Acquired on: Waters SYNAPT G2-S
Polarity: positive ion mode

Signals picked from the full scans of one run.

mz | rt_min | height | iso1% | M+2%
104.992 | 6.46 | 1.7e2 | - | -
59.061 | 6.47 | 2.3e2 | - | -
171.112 | 6.47 | 1.9e2 | - | -
157.974 | 6.47 | 2.6e2 | - | -
256.966 | 6.47 | 2.5e2 | - | -
514.294 | 6.48 | 1.4e2 | - | -
258.115 | 6.51 | 1.6e2 | - | -
159.969 | 6.51 | 1.5e2 | - | -
129.102 | 6.52 | 2.3e2 | - | -
388.177 | 6.52 | 1.5e2 | - | -
124.024 | 6.52 | 1.3e2 | - | -
158.014 | 6.52 | 1.8e2 | - | -
187.126 | 6.52 | 1.8e2 | - | -
365.208 | 6.53 | 1.4e2 | - | -
292.138 | 6.53 | 1.6e2 | - | -
98.962 | 6.54 | 1.4e2 | - | -
125.108 | 6.54 | 1.3e2 | - | -
171.114 | 6.55 | 2.0e2 | - | -
187.125 | 6.56 | 1.5e2 | - | -
503.284 | 6.56 | 1.5e2 | - | -
194.117 | 6.57 | 1.5e2 | - | -
279.093 | 6.58 | 2.1e2 | - | -
199.181 | 6.58 | 1.5e2 | - | -
294.255 | 6.58 | 1.8e2 | - | -
301.287 | 6.58 | 1.7e2 | - | -
448.254 | 6.58 | 2.1e2 | - | -
331.212 | 6.60 | 2.9e2 | - | -
503.278 | 6.60 | 1.7e2 | - | -
114.948 | 6.60 | 1.3e2 | - | -
256.964 | 6.61 | 1.9e2 | - | -
149.023 | 6.61 | 1.4e2 | - | -
171.112 | 6.61 | 1.7e2 | - | -
125.106 | 6.61 | 1.6e2 | - | -
514.293 | 6.62 | 1.5e2 | - | -
194.118 | 6.63 | 2.0e2 | - | -
150.112 | 6.63 | 1.8e2 | - | -
558.318 | 6.63 | 1.4e2 | - | -
492.276 | 6.63 | 2.0e2 | - | -
279.092 | 6.63 | 1.5e2 | - | -
111.984 | 6.63 | 1.5e2 | - | -
294.253 | 6.64 | 1.4e2 | - | -
256.965 | 6.64 | 1.9e2 | - | -
187.126 | 6.65 | 1.6e2 | - | -
325.211 | 6.65 | 1.4e2 | - | -
240.233 | 6.66 | 2.0e2 | - | -
492.281 | 6.66 | 1.6e2 | - | -
388.175 | 6.66 | 1.3e2 | - | -
301.285 | 6.66 | 1.6e2 | - | -
129.102 | 6.66 | 2.6e2 | - | -
139.123 | 6.66 | 2.4e2 | - | -
448.256 | 6.66 | 2.0e2 | - | -
125.107 | 6.67 | 1.7e2 | - | -
491.282 | 6.68 | 2.7e2 | - | -
279.095 | 6.68 | 1.6e2 | - | -
194.116 | 6.68 | 1.7e2 | - | -
187.125 | 6.68 | 1.4e2 | - | -
274.179 | 6.69 | 1.6e2 | - | -
154.977 | 6.69 | 1.4e2 | - | -
325.214 | 6.70 | 1.8e2 | - | -
279.091 | 6.70 | 2.6e2 | - | -
331.212 | 6.70 | 2.2e2 | - | -
59.061 | 6.70 | 1.9e2 | - | -
513.309 | 6.70 | 1.3e2 | - | -
240.231 | 6.71 | 2.0e2 | - | -
150.112 | 6.71 | 2.0e2 | - | -
175.985 | 6.74 | 1.5e2 | - | -
114.948 | 6.75 | 1.4e2 | - | -
240.231 | 6.76 | 1.5e2 | - | -
157.975 | 6.76 | 2.8e2 | - | -
171.148 | 6.78 | 1.6e2 | - | -
173.984 | 6.78 | 1.4e2 | - | -
199.181 | 6.81 | 2.2e2 | - | -
194.117 | 6.81 | 2.0e2 | - | -
331.212 | 6.82 | 2.8e2 | - | -
279.093 | 6.82 | 2.6e2 | - | -
447.266 | 6.82 | 1.4e2 | - | -
154.977 | 6.83 | 1.5e2 | - | -
139.123 | 6.84 | 2.6e2 | - | -
331.713 | 6.85 | 1.6e2 | - | -
171.149 | 6.86 | 2.4e2 | - | -
171.113 | 6.87 | 1.5e2 | - | -
59.060 | 6.88 | 1.7e2 | - | -
513.306 | 6.88 | 1.6e2 | - | -
492.279 | 6.88 | 2.0e2 | - | -
514.292 | 6.88 | 1.4e2 | - | -
256.964 | 6.89 | 2.3e2 | - | -
301.285 | 6.89 | 1.7e2 | - | -
325.210 | 6.91 | 1.6e2 | - | -
159.970 | 6.92 | 1.9e2 | - | -
173.984 | 6.93 | 1.4e2 | - | -
492.286 | 6.93 | 2.5e2 | - | -
194.116 | 6.93 | 1.5e2 | - | -
199.180 | 6.93 | 1.4e2 | - | -
124.024 | 6.96 | 1.4e2 | - | -
294.252 | 6.97 | 1.8e2 | - | -
153.138 | 6.97 | 1.3e2 | - | -
199.178 | 6.97 | 1.4e2 | - | -
125.107 | 6.97 | 1.3e2 | - | -
157.974 | 6.98 | 3.0e2 | - | -
514.292 | 6.98 | 2.2e2 | - | -
291.137 | 6.98 | 3.0e2 | - | -
171.149 | 6.99 | 2.6e2 | - | -
129.102 | 6.99 | 2.0e2 | - | -
149.024 | 7.00 | 1.5e2 | - | -
279.093 | 7.01 | 2.2e2 | - | -
388.176 | 7.01 | 1.5e2 | - | -
294.254 | 7.01 | 1.4e2 | - | -
448.253 | 7.02 | 2.6e2 | - | -
199.181 | 7.02 | 1.4e2 | - | -
331.214 | 7.03 | 1.8e2 | - | -
325.213 | 7.03 | 1.8e2 | - | -
171.113 | 7.03 | 1.3e2 | - | -
291.135 | 7.04 | 2.7e2 | - | -
448.257 | 7.04 | 1.8e2 | - | -
513.307 | 7.04 | 1.7e2 | - | -
59.061 | 7.05 | 1.9e2 | - | -
129.102 | 7.05 | 1.5e2 | - | -
365.208 | 7.08 | 1.4e2 | - | -
331.212 | 7.09 | 2.0e2 | - | -
446.263 | 7.09 | 1.8e2 | - | -
194.117 | 7.09 | 1.7e2 | - | -
180.978 | 7.10 | 1.8e2 | - | -
448.252 | 7.10 | 1.8e2 | - | -
325.214 | 7.10 | 1.4e2 | - | -
279.096 | 7.10 | 2.2e2 | - | -
301.284 | 7.11 | 2.3e2 | - | -
477.263 | 7.11 | 1.5e2 | - | -
291.135 | 7.11 | 2.8e2 | - | -
230.248 | 7.11 | 1.7e2 | - | -
175.626 | 7.11 | 1.4e2 | - | -
388.177 | 7.12 | 2.0e2 | - | -
325.207 | 7.12 | 1.3e2 | - | -
150.112 | 7.13 | 1.8e2 | - | -
59.061 | 7.13 | 1.3e2 | - | -
492.285 | 7.14 | 1.8e2 | - | -
199.181 | 7.14 | 1.4e2 | - | -
124.025 | 7.15 | 1.6e2 | - | -
503.283 | 7.15 | 1.4e2 | - | -
240.231 | 7.15 | 2.1e2 | - | -
279.093 | 7.19 | 2.3e2 | - | -
187.127 | 7.20 | 1.3e2 | - | -
448.250 | 7.21 | 2.2e2 | - | -
331.213 | 7.21 | 1.8e2 | - | -
274.180 | 7.22 | 1.5e2 | - | -
175.984 | 7.22 | 1.3e2 | - | -
330.263 | 7.23 | 1.8e2 | - | -
446.261 | 7.24 | 1.9e2 | - | -
256.966 | 7.25 | 2.7e2 | - | -
786.232 | 7.25 | 1.5e2 | - | -
342.718 | 7.25 | 1.3e2 | - | -
492.278 | 7.25 | 2.5e2 | - | -
157.976 | 7.26 | 2.9e2 | - | -
139.122 | 7.26 | 2.4e2 | - | -
205.161 | 7.28 | 1.6e2 | - | -
256.962 | 7.28 | 2.6e2 | - | -
301.283 | 7.28 | 2.6e2 | - | -
171.114 | 7.28 | 1.4e2 | - | -
325.217 | 7.29 | 1.8e2 | - | -
477.262 | 7.29 | 2.2e2 | - | -
59.060 | 7.29 | 2.5e2 | - | -
175.624 | 7.29 | 1.7e2 | - | -
448.255 | 7.30 | 2.3e2 | - | -
199.179 | 7.30 | 1.7e2 | - | -
194.117 | 7.31 | 1.3e2 | - | -
491.268 | 7.31 | 2.3e2 | - | -
198.160 | 7.31 | 1.5e2 | - | -
171.112 | 7.32 | 1.4e2 | - | -
230.249 | 7.32 | 1.7e2 | - | -
147.011 | 7.32 | 1.3e2 | - | -
447.267 | 7.32 | 1.3e2 | - | -
331.213 | 7.32 | 1.9e2 | - | -
513.309 | 7.32 | 1.8e2 | - | -
331.714 | 7.32 | 1.4e2 | - | -
240.232 | 7.33 | 1.5e2 | - | -
279.093 | 7.33 | 2.7e2 | - | -
125.108 | 7.33 | 1.6e2 | - | -
129.102 | 7.34 | 2.2e2 | - | -
215.978 | 7.34 | 1.5e2 | - | -
171.115 | 7.34 | 1.3e2 | - | -
514.294 | 7.35 | 1.5e2 | - | -
114.948 | 7.35 | 1.5e2 | - | -
240.231 | 7.36 | 1.3e2 | - | -
187.126 | 7.36 | 1.8e2 | - | -
205.160 | 7.36 | 1.7e2 | - | -
388.178 | 7.36 | 1.5e2 | - | -
199.179 | 7.36 | 1.4e2 | - | -
294.255 | 7.37 | 1.7e2 | - | -
331.211 | 7.37 | 1.3e2 | - | -
391.283 | 7.37 | 1.6e2 | - | -
301.285 | 7.37 | 1.8e2 | - | -
492.279 | 7.38 | 2.1e2 | - | -
279.093 | 7.40 | 2.4e2 | - | -
513.306 | 7.41 | 2.0e2 | - | -
157.975 | 7.41 | 1.9e2 | - | -
147.011 | 7.41 | 1.8e2 | - | -
240.235 | 7.42 | 1.4e2 | - | -
330.265 | 7.42 | 1.8e2 | - | -
421.234 | 7.42 | 2.5e2 | - | -
150.112 | 7.42 | 2.3e2 | - | -
447.269 | 7.43 | 1.5e2 | - | -
301.285 | 7.44 | 1.4e2 | - | -
171.113 | 7.45 | 2.3e2 | - | -
558.317 | 7.45 | 1.3e2 | - | -
114.948 | 7.46 | 1.4e2 | - | -
159.970 | 7.46 | 1.3e2 | - | -
149.023 | 7.47 | 1.6e2 | - | -
199.179 | 7.47 | 1.6e2 | - | -
125.107 | 7.47 | 1.6e2 | - | -
492.287 | 7.47 | 2.3e2 | - | -
187.125 | 7.48 | 1.4e2 | - | -
503.288 | 7.49 | 1.3e2 | - | -
492.278 | 7.49 | 1.6e2 | - | -
171.112 | 7.50 | 1.6e2 | - | -
330.265 | 7.50 | 1.3e2 | - | -
150.112 | 7.51 | 1.5e2 | - | -
342.722 | 7.51 | 1.8e2 | - | -
194.118 | 7.52 | 2.0e2 | - | -
477.263 | 7.52 | 1.4e2 | - | -
125.107 | 7.52 | 1.5e2 | - | -
291.137 | 7.53 | 2.8e2 | - | -
325.214 | 7.53 | 2.4e2 | - | -
256.962 | 7.54 | 2.2e2 | - | -
492.281 | 7.55 | 2.0e2 | - | -
143.117 | 7.56 | 1.6e2 | - | -
301.286 | 7.56 | 1.5e2 | - | -
331.214 | 7.56 | 2.4e2 | - | -
199.180 | 7.57 | 2.1e2 | - | -
125.106 | 7.58 | 2.2e2 | - | -
205.163 | 7.58 | 1.7e2 | - | -
492.287 | 7.58 | 2.0e2 | - | -
448.253 | 7.59 | 2.2e2 | - | -
98.962 | 7.59 | 1.4e2 | - | -
279.092 | 7.59 | 3.0e2 | - | -
139.123 | 7.59 | 2.5e2 | - | -
147.010 | 7.60 | 1.4e2 | - | -
150.113 | 7.63 | 2.1e2 | - | -
173.985 | 7.63 | 1.4e2 | - | -
175.984 | 7.63 | 1.4e2 | - | -
157.974 | 7.64 | 2.9e2 | - | -
256.965 | 7.64 | 2.2e2 | - | -
59.060 | 7.65 | 2.2e2 | - | -
463.246 | 7.65 | 1.8e2 | - | -
171.149 | 7.66 | 2.8e2 | - | -
125.107 | 7.66 | 1.6e2 | - | -
331.212 | 7.66 | 2.2e2 | - | -
513.309 | 7.66 | 1.4e2 | - | -
492.281 | 7.67 | 2.1e2 | - | -
129.102 | 7.67 | 2.7e2 | - | -
205.162 | 7.67 | 1.5e2 | - | -
187.127 | 7.67 | 1.4e2 | - | -
279.092 | 7.69 | 2.8e2 | - | -
492.275 | 7.69 | 1.7e2 | - | -
230.246 | 7.69 | 1.4e2 | - | -
331.215 | 7.70 | 2.4e2 | - | -
301.283 | 7.70 | 2.4e2 | - | -
291.134 | 7.71 | 2.3e2 | - | -
256.965 | 7.71 | 2.1e2 | - | -
171.148 | 7.71 | 1.8e2 | - | -
244.642 | 7.72 | 1.8e2 | - | -
114.949 | 7.73 | 1.5e2 | - | -
331.213 | 7.73 | 2.0e2 | - | -
187.126 | 7.74 | 1.4e2 | - | -
147.010 | 7.74 | 1.4e2 | - | -
171.112 | 7.75 | 1.9e2 | - | -
262.981 | 7.75 | 1.5e2 | - | -
256.963 | 7.75 | 1.4e2 | - | -
139.123 | 7.76 | 2.8e2 | - | -
325.210 | 7.76 | 1.6e2 | - | -
240.232 | 7.77 | 2.4e2 | - | -
194.117 | 7.77 | 2.2e2 | - | -
446.266 | 7.77 | 3.0e2 | 36 | -
477.261 | 7.77 | 1.4e2 | - | -
463.245 | 7.78 | 1.8e2 | - | -
171.149 | 7.79 | 2.8e2 | - | -
129.102 | 7.79 | 2.6e2 | - | -
308.708 | 7.79 | 1.5e2 | - | -
114.948 | 7.80 | 1.7e2 | - | -
262.982 | 7.80 | 1.7e2 | - | -
59.060 | 7.80 | 1.3e2 | - | -
325.213 | 7.82 | 1.3e2 | - | -
256.965 | 7.82 | 2.1e2 | - | -
124.025 | 7.82 | 1.6e2 | - | -
129.103 | 7.86 | 1.4e2 | - | -
173.985 | 7.86 | 2.0e2 | - | -
342.722 | 7.87 | 2.4e2 | - | -
514.288 | 7.87 | 1.6e2 | - | -
59.061 | 7.87 | 1.6e2 | - | -
125.107 | 7.87 | 1.4e2 | - | -
139.123 | 7.89 | 2.1e2 | - | -
171.112 | 7.89 | 1.6e2 | - | -
279.093 | 7.89 | 2.8e2 | - | -
463.246 | 7.89 | 1.5e2 | - | -
129.102 | 7.90 | 2.4e2 | - | -
513.307 | 7.90 | 1.7e2 | - | -
421.234 | 7.90 | 1.5e2 | - | -
301.284 | 7.91 | 2.4e2 | - | -
171.150 | 7.92 | 2.4e2 | - | -
492.278 | 7.92 | 2.2e2 | - | -
159.969 | 7.92 | 1.3e2 | - | -
153.138 | 7.93 | 1.4e2 | - | -
171.112 | 7.94 | 2.0e2 | - | -
325.211 | 7.94 | 1.8e2 | - | -
634.317 | 7.94 | 1.4e2 | - | -
194.118 | 7.95 | 1.3e2 | - | -
331.212 | 7.96 | 2.5e2 | - | -
308.709 | 7.96 | 1.4e2 | - | -
492.278 | 7.97 | 2.3e2 | - | -
125.107 | 7.97 | 1.8e2 | - | -
155.974 | 7.97 | 3.0e2 | - | -
150.112 | 7.97 | 1.5e2 | - | -
139.123 | 7.99 | 2.6e2 | - | -
325.209 | 7.99 | 1.5e2 | - | -
199.180 | 7.99 | 1.9e2 | - | -
503.284 | 8.01 | 1.8e2 | - | -
448.253 | 8.01 | 2.2e2 | - | -
129.102 | 8.02 | 1.6e2 | - | -
291.134 | 8.02 | 2.8e2 | - | -
279.092 | 8.02 | 1.5e2 | - | -
256.964 | 8.02 | 1.8e2 | - | -
194.118 | 8.03 | 1.4e2 | - | -
149.023 | 8.03 | 1.9e2 | - | -
421.238 | 8.04 | 1.5e2 | - | -
171.112 | 8.04 | 1.8e2 | - | -
240.233 | 8.04 | 1.3e2 | - | -
513.309 | 8.05 | 1.8e2 | - | -
256.965 | 8.07 | 1.8e2 | - | -
159.970 | 8.08 | 1.6e2 | - | -
279.092 | 8.09 | 2.7e2 | - | -
175.626 | 8.10 | 1.4e2 | - | -
448.253 | 8.10 | 1.7e2 | - | -
274.179 | 8.10 | 1.4e2 | - | -
491.282 | 8.11 | 2.9e2 | - | -
124.025 | 8.11 | 1.6e2 | - | -
477.261 | 8.11 | 1.4e2 | - | -
325.212 | 8.12 | 1.8e2 | - | -
150.112 | 8.12 | 2.7e2 | - | -
256.963 | 8.12 | 1.9e2 | - | -
171.149 | 8.12 | 2.4e2 | - | -
205.162 | 8.13 | 2.0e2 | - | -
331.213 | 8.14 | 2.2e2 | - | -
187.127 | 8.14 | 1.8e2 | - | -
240.232 | 8.15 | 2.0e2 | - | -
421.236 | 8.15 | 1.4e2 | - | -
125.107 | 8.15 | 1.4e2 | - | -
173.984 | 8.16 | 1.3e2 | - | -
448.258 | 8.16 | 1.5e2 | - | -
175.625 | 8.17 | 1.8e2 | - | -
279.091 | 8.17 | 2.4e2 | - | -
492.279 | 8.17 | 2.3e2 | - | -
365.208 | 8.18 | 1.7e2 | - | -
558.321 | 8.20 | 1.8e2 | - | -
342.722 | 8.20 | 1.6e2 | - | -
448.254 | 8.22 | 2.1e2 | - | -
301.285 | 8.23 | 2.3e2 | - | -
432.203 | 8.23 | 1.3e2 | - | -
129.103 | 8.24 | 2.0e2 | - | -
150.112 | 8.24 | 1.9e2 | - | -
301.282 | 8.25 | 1.6e2 | - | -
279.091 | 8.25 | 1.4e2 | - | -
171.113 | 8.25 | 1.8e2 | - | -
240.231 | 8.26 | 2.1e2 | - | -
491.266 | 8.26 | 1.7e2 | - | -
153.139 | 8.26 | 1.4e2 | - | -
125.108 | 8.26 | 1.7e2 | - | -
171.150 | 8.27 | 2.6e2 | - | -
256.966 | 8.27 | 2.2e2 | - | -
331.212 | 8.30 | 1.7e2 | - | -
194.117 | 8.30 | 1.6e2 | - | -
139.123 | 8.31 | 2.4e2 | - | -
240.232 | 8.31 | 1.9e2 | - | -
187.126 | 8.31 | 1.5e2 | - | -
171.149 | 8.32 | 2.8e2 | - | -
571.315 | 8.32 | 1.3e2 | - | -
173.985 | 8.32 | 1.3e2 | - | -
279.090 | 8.32 | 1.5e2 | - | -
477.261 | 8.32 | 1.4e2 | - | -
301.284 | 8.33 | 1.5e2 | - | -
279.092 | 8.34 | 2.3e2 | - | -
167.157 | 8.34 | 1.3e2 | - | -
492.280 | 8.35 | 1.9e2 | - | -
199.181 | 8.35 | 1.4e2 | - | -
159.970 | 8.35 | 1.6e2 | - | -
491.281 | 8.36 | 2.8e2 | - | -
175.626 | 8.37 | 1.7e2 | - | -
448.251 | 8.37 | 1.3e2 | - | -
489.260 | 8.38 | 1.5e2 | - | -
331.214 | 8.39 | 1.5e2 | - | -
448.253 | 8.39 | 1.6e2 | - | -
159.969 | 8.39 | 1.5e2 | - | -
59.060 | 8.40 | 1.5e2 | - | -
192.161 | 8.40 | 1.3e2 | - | -
199.180 | 8.40 | 1.4e2 | - | -
125.108 | 8.40 | 1.3e2 | - | -
279.092 | 8.42 | 2.0e2 | - | -
139.123 | 8.43 | 2.8e2 | - | -
256.964 | 8.44 | 2.1e2 | - | -
240.231 | 8.44 | 2.9e2 | - | -
325.211 | 8.44 | 2.4e2 | - | -
421.237 | 8.45 | 1.6e2 | - | -
199.179 | 8.45 | 1.3e2 | - | -
